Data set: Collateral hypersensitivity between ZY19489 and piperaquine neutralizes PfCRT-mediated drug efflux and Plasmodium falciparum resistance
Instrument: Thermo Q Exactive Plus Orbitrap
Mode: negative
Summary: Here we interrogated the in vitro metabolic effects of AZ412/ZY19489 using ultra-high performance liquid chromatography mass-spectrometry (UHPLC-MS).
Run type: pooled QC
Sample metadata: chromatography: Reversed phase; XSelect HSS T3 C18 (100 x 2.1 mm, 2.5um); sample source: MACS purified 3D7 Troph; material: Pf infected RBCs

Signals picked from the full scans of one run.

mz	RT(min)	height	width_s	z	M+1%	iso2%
377.246	19.80	8.0e4	65	-	-	-
636.534	19.80	7.8e4	3	-	-	-
680.598	19.80	7.8e4	4	-	-	-
250.201	19.80	7.5e4	6	-	-	-
489.215	19.80	7.3e4	22	-	-	-
593.529	19.80	6.7e4	3	-	-	-
311.188	19.80	6.5e4	4	-	-	-
354.285	19.80	6.2e4	5	-	-	-
368.257	19.80	6.0e4	3	-	-	-
358.217	19.80	5.9e4	14	-	-	-
433.358	19.80	5.8e4	4	-	-	-
496.413	19.80	5.6e4	3	-	-	-
653.623	19.81	3.3e5	4	1	46	-
611.540	19.81	1.3e5	4	-	-	-
597.524	19.81	1.2e5	5	-	-	-
626.550	19.81	1.0e5	5	-	-	-
446.348	19.81	9.9e4	5	-	-	-
309.256	19.81	7.7e4	12	-	-	-
386.329	19.81	7.6e4	4	-	-	-
485.434	19.81	7.5e4	4	-	-	-
576.513	19.81	7.2e4	2	-	-	-
675.605	19.81	6.7e4	3	-	-	-
443.387	19.81	6.3e4	3	-	-	-
419.257	19.81	6.0e4	11	-	-	-
585.523	19.81	5.4e4	2	-	-	-
361.251	19.81	5.4e4	8	-	-	-
356.318	19.82	9.4e4	22	-	-	-
649.555	19.82	7.0e4	2	-	-	-
394.295	19.82	6.4e4	3	-	-	-
457.403	19.83	5.4e5	14	1	29	-
439.356	19.83	5.1e5	9	1	27	-
543.364	19.83	3.9e5	5	1	27	-
515.370	19.83	3.7e5	6	1	23	-
403.275	19.83	3.2e5	6	-	-	-
427.319	19.83	3.0e5	6	1	33	-
265.182	19.83	2.0e5	6	-	-	-
514.373	19.83	1.7e5	5	-	-	-
662.587	19.83	1.5e5	5	1	42	-
405.272	19.83	9.2e4	4	-	-	-
463.339	19.83	8.3e4	3	-	-	-
321.196	19.83	7.6e4	8	-	-	-
430.294	19.83	7.4e4	3	-	-	-
499.250	19.83	7.0e4	3	-	-	-
283.204	19.83	6.4e4	13	-	-	-
445.322	19.83	6.2e4	6	-	-	-
640.566	19.83	5.6e4	2	-	-	-
349.228	19.84	4.0e5	6	-	-	-
486.306	19.84	3.0e5	5	-	-	-
372.277	19.84	2.4e5	5	-	-	-
285.219	19.84	2.2e5	9	-	-	-
542.368	19.84	1.9e5	5	-	-	-
346.204	19.84	1.7e5	6	-	-	-
351.225	19.84	1.3e5	6	-	-	-
329.209	19.84	1.0e5	5	-	-	-
457.292	19.84	1.0e5	5	-	-	-
481.349	19.84	8.6e4	10	-	-	-
478.302	19.84	7.0e4	3	-	-	-
340.234	19.84	6.7e4	4	-	-	-
463.283	19.84	6.4e4	9	-	-	-
417.254	19.84	5.7e4	3	-	-	-
378.267	19.84	5.7e4	3	-	-	-
277.193	19.84	5.6e4	16	-	-	-
421.273	19.85	4.0e5	6	1	25	-
311.235	19.85	2.5e5	18	1	19	-
523.413	19.85	1.6e5	12	1	32	-
342.266	19.85	1.4e5	7	-	-	-
374.276	19.85	8.5e4	7	-	-	-
375.252	19.85	8.4e4	6	-	-	-
413.276	19.85	7.7e4	9	-	-	-
320.188	19.85	5.8e4	17	-	-	-
366.249	19.85	5.3e4	18	-	-	-
410.257	19.85	2.0e5	49	-	-	-
608.540	19.85	7.4e4	2	-	-	-
283.193	19.85	7.4e4	14	-	-	-
545.381	19.85	6.6e4	5	-	-	-
251.166	19.85	5.6e4	4	-	-	-
346.261	19.85	5.4e4	9	-	-	-
314.235	19.86	3.2e5	6	1	19	-
557.492	19.86	2.7e5	4	1	34	-
373.236	19.86	1.6e5	7	-	-	-
250.182	19.86	1.5e5	6	-	-	-
481.367	19.86	6.9e4	2	-	-	-
321.293	19.86	6.4e4	3	-	-	-
281.224	19.87	4.3e5	6	1	16	-
566.456	19.87	3.3e5	4	1	36	-
530.419	19.87	1.8e5	4	-	-	-
544.435	19.87	1.4e5	4	-	-	-
540.404	19.87	1.1e5	6	-	-	-
499.377	19.87	9.8e4	5	-	-	-
919.234	19.87	9.6e4	5	1	61	-
554.419	19.87	8.9e4	3	-	-	-
459.114	19.87	7.7e4	5	-	-	-
376.215	19.87	7.0e4	26	-	-	-
540.440	19.87	6.9e4	3	-	-	-
551.409	19.87	6.5e4	4	-	-	-
557.420	19.87	6.2e4	2	-	-	-
319.240	19.87	5.8e4	5	-	-	-
312.181	19.88	5.2e5	6	1	14	-
291.199	19.88	4.7e5	5	1	11	53
334.210	19.88	3.6e5	6	-	-	-
